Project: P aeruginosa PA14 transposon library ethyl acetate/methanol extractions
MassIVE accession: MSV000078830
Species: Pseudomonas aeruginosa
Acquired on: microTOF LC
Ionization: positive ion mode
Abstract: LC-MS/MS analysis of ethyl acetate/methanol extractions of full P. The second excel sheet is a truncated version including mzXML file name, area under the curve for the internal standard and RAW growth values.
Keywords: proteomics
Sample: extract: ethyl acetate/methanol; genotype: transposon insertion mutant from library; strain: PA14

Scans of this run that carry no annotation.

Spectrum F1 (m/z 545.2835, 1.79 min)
 Peak m/z Rel. Int.
 119.0829        42
 153.1041        11
 171.1178         5
 181.0891         6
 185.0929         5
 195.0751        21
 199.0969        11
 212.1056         9
 213.0856        12
 214.0840         8
 215.1376       100
 230.1123        69
 270.1707         7
 297.1246         7
 298.1797         8
 314.1342        10
 316.1873        26
 317.1911         9
 328.1349         7
 331.1593        27
 332.1492         5
 358.1984         5

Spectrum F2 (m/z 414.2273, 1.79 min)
 Peak m/z Rel. Int.
  65.0592         7
  70.0648         8
  74.0599        10
  86.0946        11
  87.0946         8
 106.0775         9
 116.0641         7
 130.0497        12
 143.1243        11
 147.0747        42
 148.0574         7
 149.0770         8
 171.1434        12
 193.1338         8
 213.1219        34
 227.1003        13
 229.1476         9
 231.1000         8
 244.1313       100
 245.1348        20
 246.1296         7
 275.0699         8

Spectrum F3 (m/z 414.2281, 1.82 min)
 Peak m/z Rel. Int.
  70.0644         8
  72.0800         3
  86.0906         5
 112.0345         2
 116.0751         5
 130.0502         7
 143.1147         9
 147.0746        37
 171.1437         4
 212.0806         3
 213.1229        23
 214.1284         2
 227.1050        14
 228.0984         2
 234.1060         3
 244.1307       100
 245.1335         8
 269.0352         2
 269.1084         2
 277.1352         2
 310.0852         2
 315.3378         2

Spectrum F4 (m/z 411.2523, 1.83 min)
 Peak m/z Rel. Int.
  86.0922         9
 116.0710         8
 119.0705         6
 143.1141        18
 147.0740        36
 156.0681         5
 170.0649         5
 171.1449        21
 183.0552         5
 185.0962         5
 197.1257         8
 205.0859         5
 213.1214       100
 214.1149         5
 215.1313         6
 227.0994        18
 229.1585         8
 244.1263        84
 247.1066         6
 290.1127         6
 332.0917         5
 375.0893         6

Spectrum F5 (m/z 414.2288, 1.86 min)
 Peak m/z Rel. Int.
  70.0642         6
  84.0405         2
  86.0939         3
  87.1006         2
 115.0911         2
 130.0488        10
 131.0495         2
 143.1166         8
 147.0760        44
 169.0980         2
 171.1368         2
 183.1502         2
 198.1253         1
 199.1385         2
 213.1228        20
 214.1252         2
 215.1377         2
 226.1258         2
 227.1027         6
 229.1453         2
 244.1294       100
 245.1319         8

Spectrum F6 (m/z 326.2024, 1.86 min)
 Peak m/z Rel. Int.
  70.0632        13
  86.0948         5
 116.0686        13
 126.0774         6
 162.0407         6
 179.0074         6
 179.1012         6
 183.1483         8
 194.8295         6
 196.0844         6
 197.1765         6
 198.1400         6
 209.0483         5
 209.1279         7
 213.1238       100
 214.1277        13
 215.1318         6
 222.1024         5
 229.1393         6
 241.0521         6
 257.1054         6
 312.1202         6

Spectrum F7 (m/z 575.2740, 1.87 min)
 Peak m/z Rel. Int.
  70.0547        10
 120.0815        35
 169.1270        23
 195.1148         9
 198.1174        17
 215.1403        20
 217.1353       100
 218.1365        15
 226.1186        56
 234.1098        11
 244.1293        14
 245.1302        52
 313.1522        10
 331.1590        55
 332.1617        16
 342.1801        13
 348.1724        14
 363.1496        11
 375.7687        11
 428.2119        87
 429.2227        26
 470.2335        10

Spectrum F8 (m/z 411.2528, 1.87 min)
 Peak m/z Rel. Int.
  70.0626         6
 116.0667         9
 120.0812         2
 143.1197         4
 147.0738        11
 169.0897         3
 171.1506         9
 192.1253         3
 197.1287         5
 199.1456         3
 213.1226       100
 214.1207        17
 222.1002         3
 227.1010         3
 238.1218         2
 244.1267        29
 256.1095         3
 261.1172         3
 270.1028         3
 295.1504         3
 340.2139         2
 342.1919         2

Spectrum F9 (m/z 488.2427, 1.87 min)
 Peak m/z Rel. Int.
  70.0635        18
  96.0460        10
 102.0503        10
 120.0810        47
 126.0509        11
 139.0807         9
 147.0736        31
 181.0943        14
 182.0429        23
 203.1099        12
 217.1333        41
 221.0492        10
 227.1027        15
 229.1542       100
 233.1356        11
 244.1300        71
 245.1285        35
 246.1357        12
 341.1826        94
 342.1846        26
 357.1378        11
 373.1591        12

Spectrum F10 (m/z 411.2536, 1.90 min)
 Peak m/z Rel. Int.
  70.0628         4
  86.0923         2
 116.0704        14
 120.0766         1
 126.1103         1
 143.1143         1
 147.0683         3
 169.0689         1
 171.1504         7
 172.1539         2
 197.1408         2
 199.1372         2
 204.0286         1
 213.1235       100
 214.1227        17
 216.0707         1
 245.0870         1
 248.0797         1
 303.2099         1
 312.1951         1
 361.1848         1
 392.1676         2

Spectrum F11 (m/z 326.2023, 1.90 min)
 Peak m/z Rel. Int.
  70.0643        15
  86.0982         8
  98.0592        12
 101.0636         7
 120.0394         7
 147.0296         9
 147.1147         8
 183.1494        19
 185.1657        13
 190.0312        11
 197.1319         8
 200.1414         8
 202.1030         8
 208.1071        14
 211.1435        13
 213.1233       100
 214.1245        22
 215.1380        11
 269.1819         9
 270.1763         7
 272.1430         9
 317.1177         8

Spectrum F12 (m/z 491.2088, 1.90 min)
 Peak m/z Rel. Int.
  70.0618        11
 126.0537         7
 147.0739         9
 154.0509         8
 164.0295         7
 171.0739        18
 176.0398         8
 181.0909         8
 182.0450        65
 199.0757        10
 217.1341        21
 218.1324        12
 227.1095        11
 229.1548       100
 230.1607        18
 244.1280        33
 245.1306        12
 246.0427         9
 251.1108         8
 263.0716        35
 341.1804        29
 342.1885        14

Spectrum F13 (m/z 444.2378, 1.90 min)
 Peak m/z Rel. Int.
  70.0640         4
  84.0431         4
  86.0982         4
 125.0632         4
 130.0505        13
 141.1007         3
 147.0736        20
 148.0776         3
 153.0648         5
 173.1279        15
 174.1260         6
 197.1347         4
 199.1103         4
 226.1198         7
 227.0983        12
 230.1130         6
 231.0969         9
 241.0721         4
 244.1296       100
 245.1281        11
 258.0980         3
 323.1737         5

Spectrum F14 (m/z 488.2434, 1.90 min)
 Peak m/z Rel. Int.
  70.0666         7
 120.0813        24
 147.0810        10
 157.0572         8
 166.0575         7
 171.0733        27
 181.0915        17
 182.0457        35
 184.1696         7
 199.1087         8
 201.1298         9
 215.1361        12
 217.1323        55
 229.1549       100
 230.1611        17
 244.1320       100
 245.1306        37
 247.1269        12
 263.0750        17
 341.1806        72
 342.1847        14
 373.1750         8

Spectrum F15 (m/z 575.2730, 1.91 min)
 Peak m/z Rel. Int.
  70.0618        12
 120.0777        21
 179.0416        12
 188.1090        12
 195.1082        10
 213.1295        16
 216.0966        10
 217.1308       100
 226.1187        38
 234.1058        28
 245.1294        61
 246.1456        18
 314.1323        22
 323.1706        11
 331.1592        88
 332.1551        19
 361.1364        11
 410.1936        11
 428.2111        78
 429.2151        19
 430.2048        15
 470.2401        14

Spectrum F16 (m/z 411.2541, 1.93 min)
 Peak m/z Rel. Int.
  70.0631         5
  72.0758         2
 116.0696        12
 171.1493        10
 199.1452         2
 213.1241       100
 214.1269         7

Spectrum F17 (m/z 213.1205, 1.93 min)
 Peak m/z Rel. Int.
  98.0554         8
 103.0598         6
 107.0478         7
 108.0562         7
 110.0732         8
 117.0759         8
 119.0428         8
 153.0964         6
 154.0680         8
 159.0847         6
 165.0815         7
 168.0692        42
 169.0713        13
 179.0672         6
 181.0773        15
 183.0953        39
 194.1097         7
 196.0632        19
 197.0692        17
 199.0877         5
 210.0543         6
 211.0839       100

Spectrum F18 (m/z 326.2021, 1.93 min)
 Peak m/z Rel. Int.
  70.0614         7
  86.0936        13
  98.0572         6
 108.0695         5
 112.0886         5
 116.0711        12
 136.0659         6
 145.0577         5
 154.0918         5
 158.0814         4
 166.1232         5
 183.1462        11
 185.1734        10
 211.1458         5
 213.1245       100
 214.1273        14
 215.1307         8
 216.1676         6
 229.1572         8
 272.1391         7
 279.0595         5
 320.2127         5

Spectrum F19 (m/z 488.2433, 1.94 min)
 Peak m/z Rel. Int.
  70.0630         8
  86.0982        10
 120.0859        14
 126.0489         7
 171.0656         8
 182.1252         7
 183.0555         7
 185.1311         8
 195.1080         9
 197.1309        11
 202.1392         8
 217.1333        60
 218.1375        13
 227.1010        12
 229.1461        19
 244.1306       100
 245.1303        21
 246.1359         8
 338.1246         8
 341.1843        64
 342.1837        23
 418.4062         8

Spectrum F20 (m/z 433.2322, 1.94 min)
 Peak m/z Rel. Int.
  86.0982        22
 125.0276        18
 183.1503        18
 184.0572        18
 193.0189        18
 197.1181        23
 199.1777        27
 200.1053        23
 201.1255        23
 213.1418        18
 235.0965        18
 239.1416        46
 264.1130        18
 277.1037        18
 281.0329        20
 289.0717        23
 290.1891        22
 317.0383        25
 326.2060        19
 335.1774        31
 336.1857       100
 372.1451        23

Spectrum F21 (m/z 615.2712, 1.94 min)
 Peak m/z Rel. Int.
 129.1032         9
 150.0573         6
 209.0942         7
 222.1231         5
 223.1279         3
 229.1565         3
 240.1355        15
 247.1121       100
 248.1130        15
 249.1150         3
 258.1127         4
 286.1449         5
 323.1753         3
 333.1556         3
 337.1876         4
 351.1670        11
 352.1590         3
 358.1515         4
 369.1745        14
 370.1822         4
 376.1472         4
 466.2312         5

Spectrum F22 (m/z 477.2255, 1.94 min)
 Peak m/z Rel. Int.
 101.0700         7
 149.0772         5
 150.0506        10
 151.0644        33
 153.0683         8
 156.0762         5
 157.0949        34
 168.0612        28
 185.0895        16
 200.0692        10
 214.0521        38
 217.1097         9
 229.1550       100
 230.1581        15
 237.1133         8
 249.0891        11
 265.1084         6
 277.1568         5
 304.1874         5
 334.1862         6
 378.1299         9
 396.2147         7

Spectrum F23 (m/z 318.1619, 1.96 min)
 Peak m/z Rel. Int.
  70.0646        12
  84.0814        18
 110.0731         6
 120.0802        16
 125.0745        15
 130.0708         9
 135.0906         8
 147.1125        16
 153.1010        25
 181.0977        21
 203.1139         7
 217.1336         9
 226.1500         5
 227.1173        40
 228.1251         7
 244.1607        40
 245.1665         5
 254.1326        10
 255.1186        11
 282.1584         9
 300.1711       100
 301.1724        20

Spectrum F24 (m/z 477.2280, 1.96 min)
 Peak m/z Rel. Int.
  70.0639         6
  86.0981         8
 124.0387        13
 129.0650         5
 141.0963         5
 150.0519        19
 151.0602        46
 157.0976        37
 168.0592        30
 188.0301         8
 197.1227         9
 210.0355         6
 210.1144         5
 214.0515        30
 217.1117        15
 229.1549       100
 230.1558        11
 249.0880        18
 340.1908         5
 345.6908         5
 369.2179         7
 378.1291        10

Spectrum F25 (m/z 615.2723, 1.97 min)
 Peak m/z Rel. Int.
 195.0798        12
 199.1001         5
 209.0884        13
 222.1233         6
 229.1532        10
 230.1224         7
 240.1250        17
 244.1324         7
 247.1118       100
 248.1118        13
 258.1125        16
 286.1226         5
 333.1513         6
 339.1957         6
 340.2042         6
 351.1595        11
 358.1359        10
 368.1756        11
 369.1641        12
 386.1710         6
 403.1842         6
 615.2783        14

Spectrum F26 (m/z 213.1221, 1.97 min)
 Peak m/z Rel. Int.
 108.0826        12
 109.0855        14
 110.0329        11
 130.0663         8
 138.1331         9
 153.0568        12
 154.1074        10
 162.0082        20
 168.0667       100
 168.1705         5
 169.0661        17
 174.8950         9
 181.0655        11
 182.0820        10
 183.0890        21
 186.9653        11
 190.9784        16
 194.1183        18
 196.0599        65
 197.0690         9
 211.0876        40

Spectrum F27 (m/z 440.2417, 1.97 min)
 Peak m/z Rel. Int.
 167.0821        20
 183.1447        17
 184.1081        30
 194.1449        13
 195.0753        22
 196.0589        26
 197.1316        17
 211.1434        22
 212.1032       100
 213.1046        28
 229.0524        14
 229.1517        70
 230.1169        41
 239.1359        14
 244.1606        19
 286.1703        12
 308.1687        13
 310.1516        17
 320.7258        12
 326.2060        49
 327.1692        29
 328.1660        16

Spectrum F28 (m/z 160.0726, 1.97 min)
 Peak m/z Rel. Int.
  77.0368         6
  93.0586         5
 105.0522         6
 116.0572         5
 117.0551        16
 118.0641         5
 130.0700         4
 132.0765         6
 133.0859         7
 140.0500         4
 144.0404         6
 145.0498        11
 160.0744       100

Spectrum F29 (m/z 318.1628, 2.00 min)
 Peak m/z Rel. Int.
  70.0619        26
  84.0819        11
 120.0802         8
 125.0703        29
 129.1011        11
 130.0716         8
 136.0730        13
 147.1125        18
 153.1006        21
 176.1003         9
 181.0995        16
 203.1121         8
 209.1068        12
 217.1287        15
 226.1522        15
 227.1170        52
 228.1190        11
 244.1663        39
 255.1125        15
 283.1404        10
 300.1702       100
 301.1678        34

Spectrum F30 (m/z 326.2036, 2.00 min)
 Peak m/z Rel. Int.
  70.0631        15
  86.0929        11
 116.0691        15
 137.1010         2
 144.0457         2
 155.1535         2
 172.0399         3
 173.0462         2
 180.0338         2
 183.1491        22
 184.1464         2
 185.1643         9
 190.0297         7
 193.0679         2
 199.1052         3
 211.1430         4
 213.1244       100
 214.1248        14
 215.1333         4
 217.1240         2
 229.1577         5
 268.0634         2

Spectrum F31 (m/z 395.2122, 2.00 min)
 Peak m/z Rel. Int.
  70.0622        35
  86.0921        12
 110.0698        51
 155.0901       100
 156.0934        15
 165.1032        10
 208.1056        10
 217.1158        71
 221.1064        14
 231.0824        10
 248.1130        16
 249.0988        48
 266.1250        86
 267.1259        17
 276.1747        12
 296.1551        14
 300.1474        13
 314.1754        25
 322.1714        13
 328.1387        27
 339.2031        14
 363.1725        17

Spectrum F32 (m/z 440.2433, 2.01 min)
 Peak m/z Rel. Int.
  70.0647        13
 116.0663        11
 125.0683        13
 167.0823        19
 169.1350        12
 171.0803         7
 183.1521        29
 184.1096        33
 195.0773         7
 196.0589        34
 211.1461        31
 212.1033       100
 229.1497        26
 230.1143        15
 244.1544         7
 300.1645         7
 308.1674         7
 310.1427        11
 325.1743         7
 327.1632        24
 328.1670         7
 440.2415         8

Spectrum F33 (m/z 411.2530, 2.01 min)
 Peak m/z Rel. Int.
  72.0766         4
 116.0692        13
 129.1083         4
 132.0509         4
 141.0701         4
 156.0679         3
 171.1476        16
 180.0747         4
 181.0996         5
 186.0858         5
 189.0757         4
 197.1224         6
 210.0630         4
 213.1233       100
 214.1252        15
 229.1486         4
 240.1124         3
 260.1906         3
 278.1226         4
 285.0769         4
 344.0451         4
 360.1066         4

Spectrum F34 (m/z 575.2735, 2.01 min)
 Peak m/z Rel. Int.
 120.0821        27
 121.0819         7
 130.1024         7
 215.1411        22
 216.1000        13
 217.1316        51
 226.1220        33
 234.1109        10
 244.1277        14
 245.1283        40
 266.1328         8
 300.1535        12
 314.1704        12
 315.1676         7
 331.1606        37
 332.1693         9
 347.1259         7
 376.1796         8
 384.2047         9
 394.1130         7
 428.2148       100
 429.2181        16

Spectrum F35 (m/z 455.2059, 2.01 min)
 Peak m/z Rel. Int.
  70.0617         4
  84.0423         5
 122.0447         3
 154.1547         3
 167.0811         7
 169.1303         3
 195.0750         5
 208.0998         3
 209.0915         2
 213.0832        11
 215.1387       100
 216.1420        25
 223.0720         4
 229.0798         3
 241.0804         9
 245.1115         8
 252.0404         3
 292.1243         3
 298.0589         2
 320.1093         3
 326.1692         3
 435.1807         3

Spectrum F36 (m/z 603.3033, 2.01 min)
 Peak m/z Rel. Int.
 136.0748         3
 147.0765        17
 168.0673         2
 169.1310        14
 181.0682         3
 197.1274        15
 198.1324         3
 215.1344         7
 227.1056         9
 233.1282        17
 244.1293       100
 245.1269        12
 248.2096         3
 261.1249         9
 324.1362         2
 344.1631         3
 346.1172         3
 360.1890         6
 407.1886         9
 441.2454         3
 504.2457         7
 507.6605         2

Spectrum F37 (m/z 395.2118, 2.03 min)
 Peak m/z Rel. Int.
 101.0699        10
 110.0695        60
 120.0804        13
 150.0617        12
 155.0916       100
 156.0887        12
 166.0619        16
 195.1142        12
 217.1178        28
 225.1310        19
 235.1138        23
 238.1355        11
 245.1079        24
 246.1362        11
 249.0983        61
 250.0975        15
 266.1248        88
 300.1479        21
 301.1497        11
 322.1790        13
 328.1413        15
 363.1719        23

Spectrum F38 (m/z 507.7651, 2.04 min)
 Peak m/z Rel. Int.
  70.0628        12
 110.0698        11
 155.0917        15
 181.0942        10
 208.1067         9
 217.1169       100
 223.1212        10
 235.1185        20
 237.1156        15
 238.1141         9
 249.0983         9
 266.1236        18
 272.1423         9
 314.1717        57
 315.1752        14
 327.1555        12
 328.1707        22
 345.1687        12
 363.1772        33
 446.2208        14
 473.2243        15
 474.2144        31

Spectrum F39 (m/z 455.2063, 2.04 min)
 Peak m/z Rel. Int.
  70.0639        14
  84.0405         7
  86.0981         6
 115.0363         3
 138.0881         4
 169.1322         5
 180.0749         4
 185.1625         7
 195.0761         6
 211.1437        10
 213.0857         4
 215.1392       100
 216.1420        12
 223.0719         6
 225.1620         3
 231.0789         4
 292.1324         6
 299.6791         4
 310.0851         3
 314.1729         3
 358.2044         3
 373.1412         5

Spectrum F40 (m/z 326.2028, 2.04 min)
 Peak m/z Rel. Int.
  70.0648        22
  86.0960        14
  98.0616         8
 116.0705        46
 138.1256         7
 169.1299        10
 172.0450        10
 181.0942        14
 183.1487       100
 184.1526        14
 185.1615         9
 190.0333         9
 208.1065        21
 211.1412         8
 213.1248        52
 215.1350        17
 226.1163        10
 229.1534        38
 233.1317         9
 264.1852         9
 276.1719         9
 322.1826        11

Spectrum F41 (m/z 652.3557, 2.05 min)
 Peak m/z Rel. Int.
 180.1127         7
 181.1000         5
 208.1075        14
 209.0943         9
 211.1468         4
 213.1244         4
 217.1182        20
 226.1188         6
 276.1722         7
 296.1625         5
 314.1721       100
 315.1732        16
 316.1774         4
 321.1931        11
 322.1740        13
 323.1849         4
 339.2032        14
 340.2035         3
 391.2329         4
 427.2557         4
 634.3514        10
 635.3596         4

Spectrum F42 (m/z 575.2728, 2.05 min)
 Peak m/z Rel. Int.
  70.0628        31
 120.0760        25
 195.1078        18
 198.1236        23
 215.1332        29
 216.1025        13
 217.1328       100
 218.1411        20
 226.1159        35
 229.1558        20
 230.1167        49
 231.1230        15
 244.1281        15
 245.1273        75
 324.1585        17
 331.1653        34
 376.1928        14
 428.2117        80
 429.2099        30
 432.1642        13
 442.2303        14
 470.2422        16

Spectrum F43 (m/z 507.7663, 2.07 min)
 Peak m/z Rel. Int.
 110.0712        18
 155.0919        14
 191.0824        14
 208.1058        14
 209.0919        15
 217.1182       100
 218.1191        14
 235.1159        11
 237.1168        19
 249.1008        10
 266.1270        40
 300.1450        14
 302.1648        10
 314.1695        60
 315.1763        14
 328.6865        16
 345.1659        28
 346.1575        22
 363.1779        34
 446.2152        10
 474.2099        30
 491.2330        15

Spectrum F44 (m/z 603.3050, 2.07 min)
 Peak m/z Rel. Int.
  70.0628         2
 136.0759         5
 147.0751        11
 169.1321         7
 197.1279        11
 198.1294         2
 227.1021         4
 233.1269         6
 244.1308       100
 245.1330         9
 246.1346         1
 261.1221         5
 314.1779         1
 342.1808         1
 360.1899         3
 407.1892         7
 408.1970         2
 504.2423         3
 603.3112         5

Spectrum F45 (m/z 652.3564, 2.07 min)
 Peak m/z Rel. Int.
 180.1090         4
 181.0976         5
 195.1067         3
 198.1252         5
 207.1009         3
 208.1096        25
 209.0921         5
 211.1465         3
 217.1179        32
 218.1269         3
 226.1164         6
 276.1747         5
 314.1714       100
 315.1754        14
 321.1946         7
 322.1761        13
 339.2024        16
 340.2028         5
 391.2313         3
 436.2538         5
 634.3549         9
 635.3629         4

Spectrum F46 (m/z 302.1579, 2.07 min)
 Peak m/z Rel. Int.
  70.0634        25
  72.0822         8
  84.0425        28
 121.0681         8
 130.0510        16
 131.0496        11
 132.1025         9
 136.0745        62
 137.0736        16
 147.0744        34
 151.1265         7
 169.1341       100
 170.1338         8
 197.1299        23
 198.1324         7
 227.1008        26
 233.1282        38
 234.1281         7
 235.1352         6
 236.1423        11
 244.1283        40
 261.1264        12

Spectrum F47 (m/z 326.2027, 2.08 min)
 Peak m/z Rel. Int.
  70.0611        24
  85.0369        10
 116.0703        10
 126.0488        12
 172.0408        19
 181.0986        29
 183.1482        89
 190.0319        10
 191.0314        11
 199.1079        10
 208.1051        40
 209.1022        21
 211.1418        12
 213.1245        35
 214.1293         9
 215.1371        39
 226.1271        10
 229.1526       100
 273.0546        10
 276.1772        22
 321.1991        16
 322.1778        21

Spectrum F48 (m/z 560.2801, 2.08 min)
 Peak m/z Rel. Int.
  70.0603         3
  86.0971         5
 140.0697         4
 141.0966         4
 159.0767         3
 168.0648         5
 185.0900         3
 197.1229         2
 203.1024        20
 204.1127         3
 211.1457         3
 215.1403         3
 217.1178       100
 218.1230        12
 219.1313         2
 231.0975        59
 232.1022         4
 245.1111         9
 325.1016         3
 326.1676         3
 330.2010         2
 360.1903         2

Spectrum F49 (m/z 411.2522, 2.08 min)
 Peak m/z Rel. Int.
  70.0633        16
 116.0711        36
 130.0591        10
 147.1146         9
 153.1042         9
 158.0813         9
 169.1354         9
 171.1432         9
 196.0593         9
 197.1229        17
 198.1265        14
 213.1273       100
 214.1282        27
 226.0910        11
 227.0448        10
 236.1000        10
 242.1123        11
 252.0409         9
 260.1501         9
 268.2101        10
 290.1129        10
 366.2295        10

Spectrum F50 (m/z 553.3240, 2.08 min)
 Peak m/z Rel. Int.
 116.0711         3
 130.0545         4
 147.0754        19
 167.0827         3
 183.1486        20
 184.1152         5
 197.1259         4
 211.1431        22
 212.1068        12
 213.1169         4
 227.1020         6
 229.1503         6
 230.1150         3
 244.1300       100
 245.1321        17
 310.2096         7
 314.1733         3
 327.1608         4
 356.1388         3
 440.2530         3
 479.1490         2
 553.3311         4

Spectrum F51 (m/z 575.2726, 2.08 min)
 Peak m/z Rel. Int.
 120.0846        16
 204.0923        13
 211.1457        14
 213.0763        18
 216.1026        20
 217.1298        60
 218.1287        13
 226.1218        30
 234.1062        36
 244.1345        32
 245.1273       100
 277.0506        16
 279.0914        14
 322.1812        12
 323.1693        13
 331.1603        86
 332.1639        13
 428.2159        77
 429.2160        23
 470.2471        14
 504.2451        12
 558.2562        16

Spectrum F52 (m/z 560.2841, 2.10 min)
 Peak m/z Rel. Int.
  70.0619         2
  86.0944         4
 116.0663         2
 140.0707         4
 141.0705         1
 159.0741         1
 168.0639         3
 185.0928         5
 187.0709         2
 199.1047         3
 203.1031        43
 204.1031         3
 211.1407         1
 212.1015         1
 213.0911         2
 217.1189       100
 218.1206        13
 231.0980        46
 232.1017         8
 245.1175         5
 312.1841         2
 330.2000         3

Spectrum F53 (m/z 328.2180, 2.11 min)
 Peak m/z Rel. Int.
  70.0630        46
  72.0703         5
  84.0406        12
  86.0937        14
 101.0701         7
 144.0461         4
 147.0993         4
 169.1309        13
 180.1094         7
 183.1486        40
 208.1072        13
 211.0903         5
 211.1551         5
 213.1255        11
 215.1407        26
 226.1103         4
 229.1537       100
 230.1567        13
 268.0955         5
 276.1711         8
 321.1969         7
 322.1814         9

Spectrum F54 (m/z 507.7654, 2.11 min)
 Peak m/z Rel. Int.
  70.0619        32
 110.0708        26
 155.0810        19
 197.1230        32
 201.1255        20
 208.1017        25
 213.1204        44
 217.1167       100
 218.1235        24
 244.1300        23
 266.1220        43
 295.1507        24
 314.1676        89
 343.1788        17
 345.1701        30
 346.1462        46
 363.1748        30
 447.2249        20
 448.2654        18
 474.2142        32
 476.2611        20
 491.2390        19

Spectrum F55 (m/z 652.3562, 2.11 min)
 Peak m/z Rel. Int.
 181.0970         3
 183.1534         3
 195.1091         4
 198.1219         3
 208.1066        12
 211.1433         6
 217.1176        36
 218.1258         4
 226.1212         5
 227.1117         4
 244.1300         3
 294.1819         4
 314.1716       100
 315.1722        16
 321.1896         8
 322.1772        16
 323.1713         6
 339.2047        25
 391.2403         4
 427.2615         3
 634.3525         9
 652.3643         3

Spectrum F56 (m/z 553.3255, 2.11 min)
 Peak m/z Rel. Int.
 130.0463         2
 147.0768         9
 167.0809         2
 183.1484        11
 184.1108         2
 197.1277         2
 198.1217         2
 201.1289         3
 211.1410        13
 212.1043        12
 227.1044         4
 229.1522         3
 230.1161         2
 244.1306       100
 245.1298        10
 246.1321         2
 292.1251         2
 292.2018         4
 310.2089         2
 327.1668         3
 343.1971         5
 440.2504         2

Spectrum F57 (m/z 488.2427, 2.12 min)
 Peak m/z Rel. Int.
  70.0619        26
  86.0965        11
 120.0813        35
 141.0705        13
 147.0805        21
 167.1241        11
 195.1075        12
 201.1165        17
 205.0770        11
 217.1363        80
 218.1365        24
 227.1074        20
 228.1372        11
 229.1270        13
 244.1278       100
 245.1234        44
 294.1550        12
 297.1910        13
 309.1771        13
 324.1486        14
 341.1806        83
 342.1899        15

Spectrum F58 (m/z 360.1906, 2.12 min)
 Peak m/z Rel. Int.
  70.0619        17
  86.0923        10
 104.0523        11
 110.0732        11
 116.0712         7
 157.0864         8
 159.0848         7
 162.0652        10
 181.0585        15
 184.0937        11
 199.0681        13
 201.0261         8
 201.1208        10
 205.0497         7
 217.1304        11
 225.1146         8
 229.1552       100
 233.0835         8
 243.0953         8
 247.1104         8
 255.1136         9
 315.6666         8

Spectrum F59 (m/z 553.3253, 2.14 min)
 Peak m/z Rel. Int.
  70.0613         3
  86.0946         2
 130.0484         2
 147.0750        13
 167.0759         2
 169.1343         1
 183.1491        13
 184.1499         3
 197.1249         3
 211.1439        22
 212.1069         2
 227.1032         5
 229.1532         3
 230.1152         1
 244.1303       100
 245.1312        12
 264.2047         1
 292.1998         3
 310.2083         3
 343.1979         4
 440.2508         4
 553.3278         3

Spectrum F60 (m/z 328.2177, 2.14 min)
 Peak m/z Rel. Int.
  70.0645        22
  72.0821         4
  84.0429         4
  86.0944         9
  96.0648         3
  98.0578         7
  99.0553         3
 116.0681         5
 146.0255         3
 154.0785         3
 167.1632         3
 169.1344         5
 171.0751         4
 181.0962         5
 183.1430         9
 187.0179         3
 213.1233         5
 215.1388       100
 216.1384         6
 229.1529        34
 230.1602         5
 266.1890         3

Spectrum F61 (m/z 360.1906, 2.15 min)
 Peak m/z Rel. Int.
  70.0619         7
  84.0757         7
  86.0923        11
 116.0643         8
 120.0781        14
 125.0704         7
 153.0965         7
 155.0745         7
 175.1121         9
 182.1339         7
 183.1447         7
 187.1138         6
 195.1235         6
 201.1099        12
 209.0947         7
 222.1217         6
 229.1545       100
 230.1606        30
 233.1224         7
 247.1172        10
 305.0776         7
 312.1901        11

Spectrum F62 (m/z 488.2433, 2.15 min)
 Peak m/z Rel. Int.
  86.0923        17
  98.0934         9
 116.0698        22
 120.0780        17
 136.0720        10
 141.0705         9
 147.0809        27
 148.0517        13
 186.1299        14
 217.1348        54
 224.0925         9
 226.1546        14
 230.1055        11
 244.1323        74
 245.1232       100
 246.1267        20
 279.1342         9
 291.0694         9
 309.1996        11
 322.1091         9
 341.1797        46
 366.1476         9

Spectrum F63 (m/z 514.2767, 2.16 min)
 Peak m/z Rel. Int.
  70.0619        12
 155.0829        45
 159.0819         9
 169.1315        37
 183.1469        14
 187.0761        17
 197.1267        18
 213.1249        22
 229.1448        17
 243.1344        31
 256.1284        18
 282.1180         9
 284.1266       100
 285.1181        13
 300.1580         9
 308.6730         9
 318.1689        11
 369.1976        19
 383.1842        14
 397.2042        14
 415.2168        64
 416.2195         9
